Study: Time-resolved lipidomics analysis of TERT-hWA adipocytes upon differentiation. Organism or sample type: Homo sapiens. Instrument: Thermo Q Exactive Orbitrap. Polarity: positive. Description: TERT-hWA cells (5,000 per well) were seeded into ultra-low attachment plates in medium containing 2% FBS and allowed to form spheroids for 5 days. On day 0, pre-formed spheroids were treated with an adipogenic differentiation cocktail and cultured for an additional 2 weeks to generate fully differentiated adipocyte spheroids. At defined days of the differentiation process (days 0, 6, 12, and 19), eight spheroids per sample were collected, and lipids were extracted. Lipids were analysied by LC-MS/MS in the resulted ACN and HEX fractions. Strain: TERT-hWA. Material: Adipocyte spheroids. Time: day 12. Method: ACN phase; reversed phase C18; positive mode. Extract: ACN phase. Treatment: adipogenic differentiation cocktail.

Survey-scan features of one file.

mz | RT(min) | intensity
442.7541 | 0.32 | 1.0e4
686.8196 | 0.37 | 1.2e4
554.7857 | 0.37 | 1.1e4
786.7628 | 0.41 | 1.1e4
506.7428 | 0.41 | 1.1e4
271.1697 | 0.46 | 1.3e4
514.8762 | 0.46 | 1.1e4
436.4005 | 0.50 | 1.2e4
378.2130 | 0.50 | 1.2e4
251.0004 | 0.50 | 1.2e4
484.8525 | 0.50 | 1.0e4
303.2315 | 0.55 | 1.3e4
312.8887 | 0.55 | 1.1e4
387.1556 | 0.55 | 1.1e4
672.5265 | 0.64 | 1.1e4
355.2819 | 0.81 | 8.3e4
255.1207 | 0.85 | 1.8e5
289.1415 | 0.85 | 1.7e5
295.1525 | 0.85 | 1.6e5
275.1265 | 0.85 | 1.6e5
298.1863 | 0.85 | 1.5e5
287.1471 | 0.85 | 1.4e5
317.1150 | 0.85 | 1.4e5
253.1413 | 0.85 | 1.4e5
307.1517 | 0.85 | 1.3e5
386.2389 | 0.85 | 1.2e5
293.1362 | 0.85 | 1.2e5
313.1623 | 0.85 | 1.1e5
271.1155 | 0.85 | 1.1e5
300.1825 | 0.85 | 9.9e4
311.1468 | 0.85 | 7.8e4
285.1309 | 0.85 | 7.0e4
254.1604 | 0.85 | 7.0e4
310.2227 | 0.90 | 1.8e5
291.1569 | 0.90 | 1.6e5
286.9585 | 0.90 | 1.5e5
297.1676 | 0.90 | 1.4e5
293.1961 | 0.90 | 1.3e5
296.2433 | 0.90 | 1.3e5
365.3011 | 0.90 | 1.1e5
322.2378 | 0.90 | 9.8e4
290.2329 | 0.90 | 8.7e4
311.2559 | 0.90 | 7.8e4
288.2175 | 0.90 | 7.8e4
261.1460 | 0.90 | 7.5e4
327.1784 | 0.90 | 7.4e4
260.1495 | 0.90 | 5.5e4
281.1727 | 0.95 | 1.6e5
377.2300 | 0.95 | 1.5e5
257.1727 | 0.95 | 1.4e5
277.0851 | 0.95 | 1.4e5
337.1987 | 0.95 | 1.1e5
263.1621 | 0.95 | 9.9e4
309.1467 | 0.95 | 9.3e4
305.1722 | 0.95 | 5.9e4
321.1675 | 0.95 | 5.5e4
298.2378 | 0.99 | 1.6e5
270.2066 | 0.99 | 1.2e5
275.1621 | 0.99 | 1.1e5
335.2199 | 0.99 | 1.0e5
307.1884 | 0.99 | 9.7e4
319.1879 | 0.99 | 7.5e4
345.2038 | 0.99 | 7.0e4
302.2328 | 0.99 | 5.6e4
256.1909 | 0.99 | 5.1e4
311.2210 | 0.99 | 4.9e4
333.2041 | 0.99 | 4.5e4
253.1801 | 1.04 | 1.5e5
277.1423 | 1.04 | 1.3e5
258.2067 | 1.04 | 1.2e5
272.2223 | 1.04 | 1.1e5
309.2044 | 1.04 | 9.8e4
321.2044 | 1.04 | 8.4e4
265.1787 | 1.04 | 7.8e4
281.2111 | 1.04 | 7.0e4
289.1781 | 1.04 | 6.7e4
284.2222 | 1.04 | 5.6e4
359.2193 | 1.04 | 5.2e4
326.2328 | 1.04 | 4.6e4
336.2529 | 1.04 | 3.9e4
341.1941 | 1.04 | 3.8e4
301.1785 | 1.04 | 3.7e4
301.1640 | 1.08 | 1.7e5
294.2279 | 1.08 | 1.5e5
322.2590 | 1.08 | 1.1e5
286.2379 | 1.08 | 1.1e5
255.1957 | 1.08 | 9.4e4
377.2093 | 1.08 | 9.0e4
334.2370 | 1.08 | 6.5e4
344.2433 | 1.08 | 5.0e4
330.2276 | 1.08 | 5.0e4
382.2958 | 1.08 | 5.0e4
297.2051 | 1.08 | 4.7e4
302.2693 | 1.08 | 3.6e4
294.2642 | 1.13 | 1.5e5
311.1844 | 1.13 | 1.3e5
447.2592 | 1.13 | 7.1e4
386.2541 | 1.13 | 5.5e4
354.2641 | 1.13 | 5.5e4
285.2054 | 1.13 | 5.5e4
346.2591 | 1.13 | 3.9e4
322.2228 | 1.17 | 7.8e4
303.1953 | 1.17 | 7.6e4
283.1904 | 1.17 | 5.5e4
454.7144 | 1.17 | 5.3e4
458.7088 | 1.17 | 4.8e4
514.6707 | 1.17 | 4.7e4
408.7813 | 1.17 | 4.5e4
516.6679 | 1.17 | 4.4e4
572.6292 | 1.17 | 4.3e4
308.2220 | 1.17 | 4.0e4
275.2005 | 1.17 | 4.0e4
287.2219 | 1.17 | 3.0e4
310.2010 | 1.17 | 2.7e4
342.7904 | 1.17 | 2.4e4
279.1955 | 1.22 | 1.7e5
338.2690 | 1.22 | 1.2e5
314.2326 | 1.22 | 9.4e4
340.2487 | 1.22 | 9.0e4
334.2953 | 1.22 | 8.6e4
342.2276 | 1.22 | 7.6e4
456.7116 | 1.22 | 7.1e4
398.7523 | 1.22 | 6.3e4
364.2333 | 1.22 | 6.3e4
440.2647 | 1.22 | 5.7e4
396.7554 | 1.22 | 5.3e4
263.2008 | 1.22 | 3.9e4
400.2700 | 1.22 | 3.7e4
370.2957 | 1.22 | 3.6e4
376.2698 | 1.22 | 3.5e4
336.2382 | 1.22 | 3.1e4
280.8380 | 1.26 | 1.2e5
352.3061 | 1.26 | 1.1e5
475.2929 | 1.26 | 1.1e5
303.2320 | 1.26 | 9.2e4
338.7966 | 1.26 | 9.1e4
282.8350 | 1.26 | 8.6e4
270.2431 | 1.26 | 8.6e4
340.7935 | 1.26 | 7.9e4
329.2089 | 1.26 | 7.2e4
316.2485 | 1.26 | 6.7e4
254.2482 | 1.26 | 5.2e4
295.2267 | 1.26 | 5.1e4
292.2263 | 1.26 | 5.0e4
406.7843 | 1.26 | 4.9e4
332.2434 | 1.26 | 4.8e4
326.2690 | 1.26 | 4.3e4
420.2588 | 1.26 | 3.4e4
285.1851 | 1.31 | 1.5e5
365.2782 | 1.31 | 1.0e5
330.2641 | 1.31 | 9.2e4
328.2483 | 1.31 | 7.0e4
330.2428 | 1.31 | 6.8e4
283.2265 | 1.31 | 5.1e4
257.2114 | 1.31 | 4.5e4
317.3165 | 1.31 | 4.4e4
266.1390 | 1.31 | 3.0e4
466.7410 | 1.31 | 2.5e4
325.1999 | 1.35 | 1.1e5
350.2693 | 1.35 | 9.3e4
344.1050 | 1.35 | 8.8e4
370.2591 | 1.35 | 7.9e4
305.2109 | 1.35 | 7.1e4
328.2849 | 1.35 | 5.2e4
350.8223 | 1.35 | 4.1e4
374.2542 | 1.35 | 2.9e4
422.7697 | 1.35 | 2.7e4
352.2850 | 1.40 | 1.3e5
337.2356 | 1.40 | 1.1e5
376.3061 | 1.40 | 1.0e5
323.2210 | 1.40 | 8.7e4
343.1321 | 1.40 | 7.8e4
356.2433 | 1.40 | 7.5e4
280.2485 | 1.40 | 7.3e4
348.8255 | 1.40 | 6.4e4
307.2265 | 1.40 | 5.8e4
345.2402 | 1.40 | 5.4e4
346.2956 | 1.40 | 4.6e4
339.3011 | 1.40 | 4.4e4
316.2263 | 1.40 | 4.0e4
263.1467 | 1.40 | 3.8e4
317.2104 | 1.40 | 3.7e4
293.2094 | 1.44 | 1.1e5
316.2850 | 1.44 | 9.8e4
287.2007 | 1.44 | 9.3e4
477.3017 | 1.44 | 5.7e4
358.2954 | 1.44 | 4.8e4
466.2935 | 1.49 | 6.6e4
332.2588 | 1.49 | 6.1e4
310.2377 | 1.49 | 6.0e4
366.3009 | 1.49 | 5.4e4
271.2058 | 1.49 | 3.8e4
336.8517 | 1.49 | 2.8e4
474.7724 | 1.49 | 2.2e4
424.7667 | 1.49 | 2.0e4
273.8615 | 1.49 | 2.0e4
384.2750 | 1.53 | 1.4e5
277.1801 | 1.53 | 1.2e5
271.1154 | 1.53 | 7.8e4
291.1951 | 1.53 | 6.3e4
